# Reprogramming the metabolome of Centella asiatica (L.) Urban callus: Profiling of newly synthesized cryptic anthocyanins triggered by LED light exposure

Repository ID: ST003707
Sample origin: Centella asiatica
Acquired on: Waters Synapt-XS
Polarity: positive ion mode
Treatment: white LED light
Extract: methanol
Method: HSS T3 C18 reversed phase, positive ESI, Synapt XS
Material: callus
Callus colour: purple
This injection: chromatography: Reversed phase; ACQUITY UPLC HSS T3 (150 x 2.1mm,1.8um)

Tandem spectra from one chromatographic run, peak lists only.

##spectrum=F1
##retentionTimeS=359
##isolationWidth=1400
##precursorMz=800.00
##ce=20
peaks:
105.028 ... 0.57 / 109.036 ... 0.20 / 127.049 ... 1.00 / 145.048 ... 0.14 / 145.062 ... 0.45 / 146.131 ... 0.34 /
213.042 ... 0.18 / 213.059 ... 0.23 / 227.120 ... 0.61 / 231.046 ... 0.17 / 231.065 ... 0.61 / 231.089 ... 0.15 /
249.061 ... 0.09 / 249.081 ... 0.52 / 273.060 ... 0.15 / 273.075 ... 0.14 / 273.087 ... 0.10 / 295.117 ... 0.08 /
317.082 ... 0.22 / 317.109 ... 0.63 / 339.091 ... 0.13 / 339.112 ... 0.07

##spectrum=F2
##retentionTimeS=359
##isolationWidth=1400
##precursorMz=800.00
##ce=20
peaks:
105.027 ... 0.47 / 127.038 ... 0.38 / 127.051 ... 1.00 / 145.059 ... 0.43 / 146.126 ... 0.27 / 146.133 ... 0.21 /
213.057 ... 0.23 / 227.094 ... 0.16 / 227.121 ... 0.42 / 231.062 ... 0.56 / 231.077 ... 0.29 / 249.080 ... 0.76 /
249.105 ... 0.11 / 273.081 ... 0.20 / 277.116 ... 0.17 / 312.145 ... 0.08 / 312.159 ... 0.08 / 312.169 ... 0.08 /
317.109 ... 0.66 / 318.100 ... 0.09 / 318.116 ... 0.08

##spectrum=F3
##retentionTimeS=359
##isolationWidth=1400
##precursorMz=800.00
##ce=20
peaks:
105.030 ... 0.47 / 127.050 ... 1.00 / 145.062 ... 0.52 / 146.131 ... 0.47 / 213.055 ... 0.16 / 213.064 ... 0.17 /
227.115 ... 0.36 / 227.126 ... 0.20 / 231.067 ... 0.58 / 249.081 ... 0.45 / 273.060 ... 0.19 / 273.078 ... 0.21 /
277.116 ... 0.15 / 317.112 ... 0.85 / 317.142 ... 0.06

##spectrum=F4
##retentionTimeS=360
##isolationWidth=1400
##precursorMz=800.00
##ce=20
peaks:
105.027 ... 0.39 / 127.049 ... 1.00 / 145.064 ... 0.64 / 146.130 ... 0.37 / 213.056 ... 0.19 / 213.064 ... 0.17 /
227.114 ... 0.31 / 227.128 ... 0.16 / 231.067 ... 0.51 / 249.073 ... 0.50 / 249.085 ... 0.61 / 317.071 ... 0.07 /
317.105 ... 0.56 / 317.123 ... 0.35

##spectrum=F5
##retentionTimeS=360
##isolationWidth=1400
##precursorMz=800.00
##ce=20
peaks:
127.048 ... 1.00 / 145.061 ... 0.38 / 146.126 ... 0.29 / 227.119 ... 0.29 / 227.131 ... 0.21 / 231.068 ... 0.59 /
249.076 ... 0.48 / 312.141 ... 0.08 / 312.152 ... 0.08 / 312.162 ... 0.09 / 317.074 ... 0.13 / 317.099 ... 0.59 /
317.118 ... 0.44 / 317.141 ... 0.11

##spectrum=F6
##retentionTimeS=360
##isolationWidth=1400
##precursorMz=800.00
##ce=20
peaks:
105.027 ... 0.84 / 127.048 ... 0.99 / 145.061 ... 0.73 / 146.128 ... 0.35 / 146.134 ... 0.37 / 227.122 ... 0.39 /
231.067 ... 1.00 / 231.083 ... 0.15 / 249.077 ... 0.86 / 249.086 ... 0.74 / 312.154 ... 0.37 / 317.073 ... 0.16 /
317.096 ... 0.72 / 317.112 ... 0.85

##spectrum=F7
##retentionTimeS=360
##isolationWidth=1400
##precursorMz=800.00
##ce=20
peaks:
105.029 ... 0.45 / 127.049 ... 1.00 / 145.056 ... 0.31 / 145.065 ... 0.56 / 231.066 ... 0.40 / 249.074 ... 0.55 /
317.067 ... 0.08 / 317.095 ... 0.48 / 317.109 ... 0.45 / 317.123 ... 0.42

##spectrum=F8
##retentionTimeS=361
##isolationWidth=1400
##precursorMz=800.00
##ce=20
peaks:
127.043 ... 0.73 / 127.052 ... 0.85 / 145.051 ... 0.42 / 145.062 ... 0.54 / 231.061 ... 0.72 / 231.073 ... 0.61 /
249.079 ... 0.68 / 317.086 ... 0.47 / 317.109 ... 1.00 / 317.134 ... 0.20

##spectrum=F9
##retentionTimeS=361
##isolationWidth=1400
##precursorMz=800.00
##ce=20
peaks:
105.029 ... 0.66 / 127.036 ... 0.39 / 127.047 ... 1.00 / 127.054 ... 0.79 / 145.048 ... 0.27 / 145.059 ... 0.88 /
231.062 ... 0.55 / 231.074 ... 0.54 / 231.089 ... 0.25 / 249.084 ... 0.75 / 317.060 ... 0.20 / 317.093 ... 0.84 /
317.114 ... 0.69 / 317.158 ... 0.08

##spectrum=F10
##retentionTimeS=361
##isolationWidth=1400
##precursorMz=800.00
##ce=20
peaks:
105.029 ... 0.74 / 127.045 ... 1.00 / 127.055 ... 0.52 / 145.060 ... 0.57 / 227.127 ... 0.46 / 231.067 ... 0.76 /
249.080 ... 0.73 / 317.067 ... 0.05 / 317.103 ... 0.67 / 317.115 ... 0.65 / 317.129 ... 0.48 / 317.152 ... 0.07

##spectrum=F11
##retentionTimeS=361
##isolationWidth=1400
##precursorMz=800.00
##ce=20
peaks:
127.049 ... 1.00 / 145.053 ... 0.37 / 145.064 ... 0.76 / 249.081 ... 0.87 / 317.067 ... 0.06 / 317.107 ... 0.67

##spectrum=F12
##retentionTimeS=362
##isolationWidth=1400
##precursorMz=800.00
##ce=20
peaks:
127.047 ... 1.00 / 127.053 ... 0.67 / 231.059 ... 0.25 / 231.071 ... 0.72 / 317.097 ... 0.83 / 317.119 ... 0.77
